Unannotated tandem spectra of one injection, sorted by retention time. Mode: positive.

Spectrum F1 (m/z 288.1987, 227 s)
55.0557 = 6%, 72.0823 = 100%, 86.0983 = 30%, 103.8937 = 1%, 129.1050 = 99%, 132.1048 = 18%
143.1208 = 3%, 157.1005 = 43%, 187.2047 = 1%, 189.1275 = 4%, 270.1870 = 1%, 288.1975 = 1%

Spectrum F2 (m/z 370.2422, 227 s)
55.0557 = 1%, 67.0558 = 1%, 81.0715 = 2%, 82.0544 = 1%, 83.0622 = 10%, 93.0468 = 6%
95.0624 = 10%, 95.0874 = 2%, 110.0737 = 100%, 111.0579 = 2%, 112.0894 = 4%, 156.0802 = 14%
324.2349 = 14%, 326.2506 = 1%, 370.2411 = 84%

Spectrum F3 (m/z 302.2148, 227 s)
55.0557 = 4%, 72.0823 = 100%, 80.9843 = 1%, 86.0983 = 21%, 97.9497 = 1%, 100.0782 = 1%
132.1052 = 6%, 143.1210 = 72%, 149.8172 = 1%, 157.1368 = 5%, 171.1165 = 42%, 172.8891 = 1%
185.1326 = 2%, 200.9080 = 1%, 231.1755 = 2%

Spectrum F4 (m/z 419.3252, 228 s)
57.0714 = 52%, 63.0898 = 4%, 67.0427 = 4%, 71.0871 = 99%, 72.0823 = 22%, 76.0232 = 11%
84.0459 = 4%, 84.0826 = 9%, 85.1030 = 56%, 86.0984 = 13%, 110.0747 = 4%, 118.0344 = 6%
126.0246 = 12%, 127.1508 = 7%, 146.0296 = 5%, 148.0434 = 7%, 149.0267 = 100%, 167.0373 = 5%
271.0489 = 4%, 272.0481 = 5%, 368.7238 = 4%

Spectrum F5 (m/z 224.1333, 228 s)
53.0400 = 2%, 58.0666 = 14%, 60.0821 = 9%, 64.9825 = 1%, 73.0302 = 1%, 77.0403 = 2%
79.0559 = 23%, 79.9218 = 2%, 89.0140 = 1%, 91.0562 = 20%, 93.0719 = 69%, 94.0507 = 1%
95.0511 = 5%, 103.0564 = 2%, 105.0467 = 3%, 119.0519 = 10%, 121.0674 = 22%, 137.9675 = 3%
155.9781 = 4%, 159.9726 = 2%, 164.0743 = 8%, 165.0582 = 41%, 177.9604 = 2%, 200.9766 = 3%
224.1329 = 100%

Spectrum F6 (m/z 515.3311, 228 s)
55.0557 = 5%, 56.9649 = 2%, 70.0666 = 4%, 72.0823 = 100%, 84.0827 = 4%, 86.0985 = 4%
129.0691 = 4%, 129.1048 = 4%, 129.8866 = 3%, 136.0788 = 5%, 171.1530 = 5%, 183.1164 = 5%
199.1489 = 3%, 203.0862 = 4%, 204.0881 = 3%, 228.1385 = 20%, 288.1991 = 4%, 299.2136 = 6%
327.2086 = 18%, 349.7131 = 3%, 398.2838 = 3%, 426.2794 = 7%, 482.2941 = 3%

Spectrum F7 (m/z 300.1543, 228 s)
58.0665 = 7%, 62.0616 = 12%, 67.0558 = 12%, 71.0507 = 9%, 81.0716 = 54%, 83.0877 = 5%
84.0825 = 18%, 86.0984 = 9%, 95.0877 = 29%, 98.1320 = 6%, 99.0461 = 19%, 102.0936 = 70%
115.0414 = 9%, 123.1196 = 34%, 128.1091 = 5%, 133.1040 = 8%, 137.1358 = 28%, 155.1459 = 18%
159.0688 = 20%, 175.1152 = 7%, 193.1429 = 26%, 202.1118 = 10%, 216.1276 = 21%, 265.1156 = 100%
274.3043 = 6%

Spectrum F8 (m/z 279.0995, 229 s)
57.0711 = 3%, 70.0666 = 3%, 77.9286 = 2%, 92.0515 = 3%, 108.0467 = 4%, 124.0896 = 5%
125.0147 = 2%, 149.0266 = 81%, 173.0552 = 5%, 201.0505 = 28%, 204.0475 = 5%, 219.0617 = 35%
279.0988 = 100%

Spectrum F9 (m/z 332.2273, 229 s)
55.0556 = 10%, 56.0509 = 10%, 58.0665 = 6%, 69.0713 = 5%, 70.0669 = 9%, 72.0823 = 59%
74.0616 = 34%, 79.0560 = 7%, 81.0716 = 10%, 84.0463 = 6%, 84.9732 = 4%, 86.0982 = 20%
93.0719 = 6%, 97.1030 = 5%, 101.0730 = 17%, 115.1014 = 5%, 121.1038 = 16%, 128.1096 = 14%
129.1049 = 9%, 132.1044 = 11%, 139.1148 = 19%, 146.8766 = 4%, 149.0630 = 7%, 173.1320 = 100%
201.1276 = 56%, 203.1323 = 26%, 217.9836 = 5%, 259.1958 = 20%

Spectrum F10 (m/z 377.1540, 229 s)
56.0510 = 3%, 57.0349 = 10%, 61.0121 = 2%, 61.0298 = 3%, 69.0350 = 13%, 70.0667 = 5%
71.0141 = 3%, 71.0506 = 5%, 72.0824 = 3%, 75.0457 = 3%, 81.0352 = 6%, 86.0982 = 4%
99.0461 = 4%, 104.0555 = 3%, 170.0960 = 2%, 172.0909 = 24%, 182.1778 = 2%, 198.0706 = 8%
200.0861 = 5%, 216.0812 = 15%, 218.1008 = 4%, 243.0928 = 59%, 246.0984 = 2%, 334.7596 = 2%
377.1532 = 100%

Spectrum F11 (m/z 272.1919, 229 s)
55.0193 = 2%, 57.0712 = 2%, 58.0666 = 100%, 61.0121 = 4%, 67.0559 = 3%, 78.9179 = 2%
81.0716 = 17%, 84.0826 = 6%, 87.0280 = 3%, 87.0461 = 3%, 91.0558 = 2%, 95.0875 = 4%
115.0412 = 6%, 119.0881 = 2%, 123.0312 = 2%, 123.1196 = 20%, 133.0348 = 10%, 140.1463 = 4%
240.7684 = 2%, 243.2344 = 2%, 272.1913 = 84%

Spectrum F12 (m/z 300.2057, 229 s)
55.0193 = 3%, 57.0713 = 4%, 58.0667 = 5%, 61.9271 = 3%, 62.0616 = 13%, 67.0559 = 7%
79.0558 = 5%, 81.0716 = 38%, 84.0827 = 19%, 85.0670 = 3%, 86.0983 = 5%, 95.0876 = 16%
99.0462 = 14%, 102.0935 = 100%, 115.0415 = 9%, 123.1195 = 34%, 126.9617 = 3%, 137.1353 = 10%
145.0526 = 10%, 159.0685 = 15%, 193.0634 = 3%, 193.1427 = 50%, 202.1118 = 13%, 216.1280 = 25%
217.1311 = 4%, 250.1082 = 3%, 265.1158 = 37%, 300.2049 = 63%

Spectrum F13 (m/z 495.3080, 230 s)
56.0509 = 5%, 58.0666 = 6%, 70.0668 = 3%, 72.0460 = 2%, 72.0823 = 4%, 84.0826 = 31%
86.0983 = 1%, 98.0623 = 2%, 98.0985 = 7%, 100.0779 = 24%, 110.0990 = 4%, 112.1145 = 32%
113.0734 = 8%, 129.1415 = 5%, 131.0519 = 2%, 155.1213 = 19%, 211.0801 = 4%, 213.0959 = 8%
225.0958 = 26%, 253.0913 = 9%, 271.1016 = 6%, 324.1670 = 2%, 350.1829 = 3%, 421.2202 = 7%
452.2647 = 4%, 466.2807 = 8%, 478.2816 = 6%, 495.3069 = 100%

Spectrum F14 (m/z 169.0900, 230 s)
69.0352 = 9%, 79.0558 = 17%, 81.0717 = 53%, 85.0665 = 6%, 95.0877 = 11%, 109.0672 = 100%
111.0465 = 25%, 120.0783 = 6%, 123.0832 = 52%, 127.0783 = 12%, 141.0932 = 7%, 151.0792 = 5%
169.0902 = 11%

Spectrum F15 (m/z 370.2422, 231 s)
55.0557 = 2%, 81.0717 = 2%, 82.0542 = 1%, 83.0621 = 10%, 93.0468 = 6%, 95.0625 = 12%
95.0875 = 1%, 110.0737 = 100%, 111.0574 = 2%, 112.0893 = 4%, 156.0801 = 16%, 324.2348 = 16%
325.2188 = 1%, 326.2504 = 1%, 370.2411 = 90%

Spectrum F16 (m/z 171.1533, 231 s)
55.0557 = 19%, 63.9965 = 3%, 72.0460 = 99%, 72.0823 = 7%, 81.0352 = 4%, 83.0873 = 34%
89.0729 = 86%, 89.9418 = 10%, 107.9527 = 7%, 111.0462 = 5%, 127.0444 = 4%, 130.9696 = 9%
148.9803 = 15%, 171.1529 = 100%

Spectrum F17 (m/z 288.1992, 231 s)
55.0556 = 5%, 72.0823 = 100%, 85.0415 = 5%, 86.0982 = 27%, 93.0721 = 3%, 93.1131 = 3%
98.0056 = 4%, 129.1051 = 79%, 132.1049 = 18%, 149.0991 = 8%, 157.1004 = 31%, 177.0953 = 5%
189.1266 = 4%

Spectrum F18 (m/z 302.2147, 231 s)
55.0557 = 8%, 70.0667 = 5%, 72.0823 = 100%, 86.0983 = 18%, 106.0675 = 7%, 114.0577 = 4%
116.0733 = 3%, 126.8436 = 2%, 130.0678 = 3%, 130.0890 = 2%, 132.0838 = 12%, 132.1048 = 12%
142.0678 = 2%, 143.1210 = 55%, 144.0837 = 3%, 151.8114 = 2%, 157.1368 = 5%, 159.0952 = 17%
170.0636 = 4%, 171.1166 = 38%, 185.1320 = 3%, 203.1436 = 10%, 285.1299 = 9%

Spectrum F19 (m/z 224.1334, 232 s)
53.0400 = 2%, 58.0666 = 15%, 60.0823 = 8%, 62.0173 = 1%, 77.0401 = 2%, 79.0559 = 19%
91.0562 = 18%, 93.0719 = 71%, 95.0511 = 6%, 103.0565 = 3%, 105.0468 = 2%, 113.9667 = 3%
114.9502 = 1%, 119.0516 = 7%, 121.0675 = 23%, 155.9784 = 3%, 159.9725 = 2%, 164.0741 = 5%
165.0583 = 38%, 200.9763 = 4%, 224.1328 = 100%

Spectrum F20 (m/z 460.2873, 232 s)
60.0460 = 11%, 65.0104 = 4%, 66.0436 = 3%, 70.0667 = 6%, 72.0826 = 9%, 84.0462 = 20%
84.0825 = 6%, 86.0982 = 100%, 87.0576 = 9%, 101.0732 = 4%, 111.8807 = 4%, 128.1103 = 4%
130.0527 = 41%, 147.0796 = 55%, 160.8701 = 3%, 173.1321 = 57%, 201.1277 = 31%, 260.1660 = 39%
314.2144 = 10%

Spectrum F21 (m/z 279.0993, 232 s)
57.0713 = 3%, 58.0664 = 2%, 65.0402 = 2%, 75.1080 = 2%, 92.0514 = 6%, 108.0468 = 7%
121.0310 = 3%, 124.0895 = 7%, 149.0266 = 73%, 156.0150 = 6%, 173.0550 = 6%, 201.0505 = 24%
204.0477 = 8%, 219.0616 = 30%, 279.0989 = 100%

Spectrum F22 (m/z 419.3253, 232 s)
57.0714 = 56%, 67.9454 = 3%, 70.0667 = 5%, 71.0871 = 100%, 72.0824 = 15%, 76.0233 = 5%
85.1030 = 61%, 86.0984 = 11%, 126.0244 = 9%, 127.1517 = 6%, 146.0298 = 7%, 148.0428 = 4%
149.0267 = 88%, 272.0502 = 6%

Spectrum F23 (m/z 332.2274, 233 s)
55.0557 = 12%, 56.0510 = 6%, 58.0665 = 4%, 69.0714 = 8%, 70.0666 = 7%, 72.0823 = 100%
74.0615 = 46%, 79.0557 = 4%, 81.0716 = 11%, 86.0982 = 26%, 93.0719 = 5%, 95.0873 = 5%
104.0557 = 7%, 107.0885 = 6%, 121.1040 = 11%, 128.1093 = 20%, 132.1046 = 13%, 138.0943 = 6%
139.1147 = 11%, 150.0588 = 5%, 173.1326 = 28%, 187.1480 = 5%, 201.1278 = 41%, 203.1318 = 20%
227.9951 = 5%, 233.1551 = 26%, 259.1952 = 22%, 315.2599 = 5%

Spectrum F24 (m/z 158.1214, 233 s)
55.0557 = 13%, 55.9359 = 56%, 56.0509 = 5%, 67.0557 = 5%, 69.0714 = 35%, 70.0667 = 5%
71.9307 = 3%, 72.9386 = 22%, 73.9464 = 5%, 78.9987 = 6%, 86.0984 = 6%, 88.9702 = 7%
89.9418 = 7%, 90.9496 = 11%, 95.0875 = 8%, 97.0669 = 63%, 97.1032 = 11%, 106.9942 = 7%
107.9527 = 8%, 112.1145 = 16%, 117.9376 = 3%, 125.0053 = 10%, 125.9641 = 3%, 128.9536 = 43%
135.9484 = 25%, 146.9644 = 17%, 153.9591 = 11%, 158.1209 = 100%

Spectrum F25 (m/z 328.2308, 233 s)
55.0557 = 3%, 70.0667 = 100%, 72.0822 = 18%, 86.0982 = 4%, 116.0732 = 45%, 168.0691 = 4%
169.1367 = 4%, 183.1528 = 3%, 185.0960 = 3%, 197.1335 = 5%, 211.1480 = 5%, 215.1436 = 19%
229.1600 = 12%, 311.1292 = 3%, 328.2299 = 9%

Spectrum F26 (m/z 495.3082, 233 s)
56.0508 = 4%, 58.0665 = 5%, 70.0665 = 5%, 72.0823 = 7%, 84.0826 = 28%, 86.0981 = 5%
98.0622 = 3%, 98.0985 = 8%, 100.0778 = 21%, 110.0987 = 5%, 112.1145 = 27%, 113.0733 = 5%
120.0834 = 2%, 129.1413 = 5%, 131.0521 = 2%, 136.0783 = 5%, 155.1211 = 16%, 211.0810 = 3%
213.0952 = 6%, 225.0956 = 25%, 253.0909 = 8%, 271.1017 = 3%, 350.1822 = 3%, 421.2192 = 5%
452.2622 = 3%, 466.2802 = 9%, 478.2789 = 5%, 495.3069 = 100%

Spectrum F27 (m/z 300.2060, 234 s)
57.0712 = 6%, 58.0667 = 8%, 62.0615 = 16%, 67.0558 = 8%, 79.0562 = 6%, 81.0715 = 44%
84.0825 = 25%, 95.0874 = 13%, 99.0461 = 22%, 102.0936 = 100%, 105.0720 = 5%, 115.0419 = 9%
123.1196 = 40%, 145.0527 = 18%, 147.1200 = 7%, 159.0685 = 12%, 169.1604 = 6%, 193.1425 = 68%
202.1114 = 17%, 216.1279 = 21%, 265.1161 = 9%, 300.2048 = 73%

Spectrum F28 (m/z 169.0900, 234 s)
57.0349 = 6%, 69.0350 = 15%, 79.0558 = 11%, 81.0716 = 50%, 85.0667 = 8%, 95.0878 = 8%
99.0824 = 12%, 109.0672 = 100%, 111.0465 = 63%, 123.0831 = 73%, 127.0780 = 34%, 141.1413 = 8%
149.8161 = 6%, 151.0787 = 12%, 169.0901 = 33%

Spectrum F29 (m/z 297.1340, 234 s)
56.0510 = 78%, 61.0121 = 40%, 61.9887 = 6%, 71.9643 = 6%, 85.0416 = 10%, 104.0551 = 100%
106.9763 = 7%, 116.1247 = 6%, 120.0834 = 29%, 166.0894 = 16%, 249.1275 = 7%

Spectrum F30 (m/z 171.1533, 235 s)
55.0557 = 23%, 72.0460 = 100%, 83.0872 = 28%, 89.0728 = 99%, 89.9417 = 10%, 93.0724 = 4%
107.0881 = 4%, 107.9522 = 4%, 130.9695 = 10%, 148.9803 = 17%, 153.0943 = 6%, 171.1529 = 98%

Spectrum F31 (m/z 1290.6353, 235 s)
60.0460 = 19%, 69.0714 = 11%, 70.0667 = 18%, 72.0824 = 7%, 84.0462 = 29%, 86.0982 = 100%
102.0571 = 26%, 126.0573 = 7%, 127.1260 = 6%, 129.0686 = 7%, 147.0798 = 6%, 153.0689 = 7%
157.0649 = 15%, 161.8038 = 6%, 171.0804 = 13%, 173.1322 = 16%, 175.0745 = 7%, 181.0645 = 10%
189.0907 = 14%, 199.0764 = 11%, 217.0861 = 14%, 230.1196 = 9%, 648.6228 = 7%, 817.5203 = 7%

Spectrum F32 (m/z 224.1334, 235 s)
53.0401 = 3%, 58.0666 = 14%, 60.0822 = 10%, 77.0402 = 2%, 79.0559 = 26%, 91.0562 = 19%
93.0719 = 67%, 95.0510 = 5%, 97.9707 = 2%, 103.0567 = 3%, 105.0470 = 3%, 113.9662 = 2%
119.0516 = 10%, 121.0675 = 25%, 152.0028 = 1%, 155.9779 = 3%, 165.0582 = 37%, 200.9762 = 3%
224.1329 = 100%

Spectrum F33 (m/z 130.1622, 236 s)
57.0714 = 7%, 64.0337 = 1%, 69.0709 = 1%, 74.0253 = 4%, 74.0980 = 8%, 78.0005 = 3%
84.0462 = 2%, 84.0826 = 2%, 85.0666 = 1%, 85.0713 = 1%, 86.0984 = 1%, 87.0059 = 16%
88.1139 = 57%, 89.9417 = 1%, 97.0095 = 1%, 107.9530 = 1%, 113.9664 = 3%, 130.1618 = 100%

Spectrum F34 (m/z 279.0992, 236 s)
57.0713 = 4%, 58.0665 = 3%, 69.0714 = 2%, 86.0983 = 9%, 91.0562 = 2%, 92.0515 = 6%
93.0718 = 2%, 95.0624 = 2%, 97.0668 = 2%, 103.0566 = 3%, 108.0467 = 8%, 120.0834 = 100%
121.0316 = 2%, 122.0736 = 2%, 123.0826 = 2%, 124.0901 = 10%, 132.1051 = 5%, 149.0266 = 55%
156.0141 = 8%, 173.0539 = 3%, 201.0506 = 18%, 204.0485 = 13%, 219.0618 = 28%, 233.1695 = 4%
279.0988 = 83%

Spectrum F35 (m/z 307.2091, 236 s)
53.9641 = 2%, 55.0557 = 7%, 62.9496 = 3%, 83.0872 = 11%, 105.1213 = 4%, 122.0992 = 82%
126.0941 = 9%, 130.9599 = 3%, 164.1101 = 15%, 182.1214 = 100%, 225.8199 = 3%, 247.1864 = 15%
289.1947 = 5%, 307.2077 = 23%

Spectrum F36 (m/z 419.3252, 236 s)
56.0508 = 4%, 57.0713 = 54%, 71.0871 = 100%, 72.0823 = 12%, 76.0229 = 6%, 85.1030 = 65%
86.0983 = 9%, 121.0309 = 5%, 127.1507 = 8%, 149.0267 = 88%, 157.8805 = 4%, 159.1163 = 4%
386.3442 = 4%

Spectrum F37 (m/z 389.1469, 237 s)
51.9479 = 1%, 55.0556 = 16%, 63.9201 = 2%, 69.0714 = 2%, 70.0667 = 2%, 72.0823 = 4%
83.0872 = 23%, 86.0983 = 7%, 89.0614 = 4%, 126.0941 = 29%, 136.0787 = 59%, 138.0945 = 3%
159.0958 = 2%, 161.9536 = 2%, 164.0742 = 100%, 166.0897 = 8%, 173.1329 = 3%, 182.0851 = 70%
184.1010 = 4%, 201.1285 = 2%, 231.0797 = 2%, 233.1545 = 3%, 274.1240 = 2%, 291.1762 = 22%
309.1878 = 10%

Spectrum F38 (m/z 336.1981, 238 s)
55.0556 = 4%, 56.0507 = 3%, 61.0121 = 5%, 72.0823 = 100%, 81.0718 = 3%, 96.0107 = 3%
101.0619 = 3%, 104.0549 = 3%, 120.0834 = 30%, 132.0827 = 3%, 136.0426 = 3%, 143.1210 = 61%
159.0946 = 5%, 166.0898 = 21%, 171.1163 = 32%, 250.1302 = 3%

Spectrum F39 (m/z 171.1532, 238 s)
55.0556 = 26%, 71.9306 = 6%, 72.0460 = 100%, 72.0822 = 6%, 83.0873 = 29%, 89.0728 = 86%
89.9419 = 7%, 107.9531 = 4%, 130.0459 = 4%, 130.9689 = 7%, 148.9802 = 15%, 153.0944 = 4%
163.9557 = 4%, 171.1527 = 94%

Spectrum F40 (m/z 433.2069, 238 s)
55.0193 = 3%, 57.0714 = 8%, 70.0666 = 4%, 71.0871 = 10%, 72.0825 = 8%, 74.0616 = 15%
85.1030 = 8%, 86.0981 = 10%, 101.0254 = 5%, 120.0832 = 5%, 128.1098 = 4%, 132.1046 = 3%
149.0266 = 10%, 162.0948 = 20%, 173.1322 = 12%, 174.0952 = 4%, 180.1060 = 6%, 188.0750 = 4%
188.1108 = 6%, 201.1277 = 5%, 206.0851 = 4%, 216.1066 = 43%, 233.1544 = 14%, 244.1021 = 13%
262.1128 = 22%, 290.1074 = 16%, 308.1194 = 100%, 312.1425 = 4%

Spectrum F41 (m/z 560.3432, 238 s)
55.0558 = 3%, 60.0460 = 6%, 69.0715 = 4%, 70.0665 = 2%, 72.0823 = 30%, 84.0462 = 6%
84.0824 = 2%, 86.0983 = 100%, 102.0573 = 7%, 126.0577 = 5%, 132.1048 = 18%, 171.0802 = 3%
173.1325 = 2%, 185.1688 = 24%, 189.0914 = 3%, 199.0764 = 4%, 201.1281 = 3%, 213.1641 = 21%
217.0864 = 3%, 219.1389 = 5%, 229.1226 = 2%, 266.1547 = 2%, 330.1725 = 8%, 342.2106 = 11%
348.1845 = 10%, 429.2399 = 5%, 542.3246 = 2%, 560.3364 = 4%

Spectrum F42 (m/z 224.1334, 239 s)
53.0400 = 2%, 58.0666 = 13%, 60.0822 = 8%, 68.0278 = 1%, 77.0402 = 2%, 79.0559 = 23%
91.0562 = 19%, 93.0719 = 75%, 95.0510 = 5%, 103.0566 = 3%, 105.0470 = 4%, 114.9705 = 2%
119.0520 = 9%, 121.0674 = 21%, 127.9678 = 2%, 154.9214 = 1%, 155.9780 = 5%, 165.0583 = 39%
172.9841 = 2%, 177.9608 = 2%, 200.9767 = 4%, 224.1329 = 100%

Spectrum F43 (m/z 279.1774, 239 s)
57.0714 = 2%, 58.0666 = 1%, 69.0714 = 11%, 81.0718 = 1%, 86.0983 = 100%, 91.0560 = 1%
92.0514 = 3%, 93.0715 = 1%, 97.0669 = 1%, 103.0564 = 2%, 108.0468 = 4%, 120.0834 = 31%
121.0306 = 1%, 124.0895 = 4%, 132.1045 = 1%, 149.0266 = 28%, 156.0147 = 2%, 166.0901 = 5%
173.0555 = 2%, 201.0506 = 10%, 204.0477 = 5%, 205.0903 = 1%, 219.0615 = 13%, 279.1764 = 8%

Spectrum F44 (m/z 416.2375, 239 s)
55.0557 = 5%, 57.0714 = 4%, 64.0353 = 3%, 67.0558 = 5%, 70.0666 = 12%, 72.0825 = 6%
81.0716 = 35%, 84.0826 = 29%, 86.0982 = 14%, 95.0873 = 5%, 99.0461 = 34%, 101.0256 = 6%
102.0935 = 16%, 110.0973 = 4%, 115.0416 = 18%, 116.0732 = 4%, 123.1195 = 35%, 145.0528 = 49%
159.0685 = 17%, 202.1117 = 82%, 216.1272 = 37%, 271.7156 = 5%, 353.2952 = 4%, 416.2367 = 100%

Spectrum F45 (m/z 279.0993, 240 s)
69.0714 = 10%, 86.0982 = 100%, 92.0514 = 2%, 108.0466 = 2%, 115.0779 = 1%, 120.0834 = 17%
124.0899 = 3%, 149.0266 = 18%, 156.0148 = 2%, 166.0898 = 6%, 173.0554 = 1%, 201.0505 = 5%
204.0479 = 4%, 219.0615 = 9%, 279.0988 = 28%

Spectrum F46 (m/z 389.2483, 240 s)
55.0556 = 15%, 60.0459 = 9%, 70.0667 = 4%, 72.0168 = 3%, 72.0823 = 3%, 83.0873 = 21%
86.0982 = 100%, 87.0571 = 10%, 126.0941 = 30%, 128.1100 = 5%, 136.0788 = 46%, 164.0741 = 96%
166.0899 = 8%, 173.1321 = 49%, 182.0851 = 70%, 189.1273 = 30%, 201.1278 = 22%, 291.1773 = 19%
309.1876 = 11%, 314.2152 = 5%, 339.6537 = 3%, 340.7262 = 3%, 363.0500 = 3%

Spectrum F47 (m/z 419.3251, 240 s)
57.0714 = 52%, 70.0666 = 4%, 71.0871 = 100%, 72.0826 = 5%, 84.0825 = 5%, 85.1030 = 49%
86.0982 = 11%, 127.1507 = 5%, 141.1053 = 5%, 149.0266 = 86%, 159.0956 = 5%, 167.0372 = 5%
239.1323 = 4%, 272.1796 = 6%, 383.9796 = 4%

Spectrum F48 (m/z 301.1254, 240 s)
89.8862 = 2%, 100.0405 = 3%, 167.0766 = 4%, 182.1003 = 3%, 199.0893 = 3%, 199.1271 = 7%
210.0955 = 5%, 212.0980 = 5%, 227.0878 = 13%, 227.1224 = 29%, 238.0896 = 3%, 240.0927 = 6%
241.1026 = 6%, 255.1182 = 100%, 257.1337 = 3%, 283.1140 = 11%, 301.1240 = 30%

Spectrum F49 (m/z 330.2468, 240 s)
55.0557 = 6%, 72.0823 = 100%, 86.0982 = 7%, 132.1047 = 2%, 171.1528 = 28%, 199.1483 = 19%
216.1421 = 2%, 231.1756 = 3%

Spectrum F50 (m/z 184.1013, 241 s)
63.0743 = 1%, 65.9265 = 1%, 67.0556 = 2%, 81.0717 = 2%, 93.0718 = 3%, 95.0876 = 4%
96.0464 = 3%, 96.0829 = 15%, 106.0675 = 3%, 110.0623 = 27%, 110.0992 = 2%, 116.9744 = 2%
117.9821 = 2%, 121.0676 = 3%, 122.0989 = 5%, 123.0831 = 2%, 124.0783 = 100%, 138.0941 = 28%
166.0896 = 24%, 184.1006 = 54%

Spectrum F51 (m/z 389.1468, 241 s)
55.0557 = 12%, 60.0459 = 8%, 70.0669 = 5%, 72.0824 = 3%, 83.0873 = 18%, 86.0983 = 100%
87.0573 = 9%, 95.0514 = 4%, 111.1442 = 4%, 122.0484 = 3%, 124.0781 = 4%, 126.0943 = 20%
128.1101 = 5%, 136.0788 = 42%, 164.0742 = 68%, 166.0902 = 7%, 173.1321 = 43%, 182.0853 = 59%
189.1277 = 30%, 201.1282 = 22%, 263.7375 = 3%, 264.9391 = 4%, 291.1760 = 16%, 309.1880 = 4%
314.2141 = 5%, 354.1912 = 4%, 370.2021 = 4%

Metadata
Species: Mus musculus
MS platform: Q Exactive
Study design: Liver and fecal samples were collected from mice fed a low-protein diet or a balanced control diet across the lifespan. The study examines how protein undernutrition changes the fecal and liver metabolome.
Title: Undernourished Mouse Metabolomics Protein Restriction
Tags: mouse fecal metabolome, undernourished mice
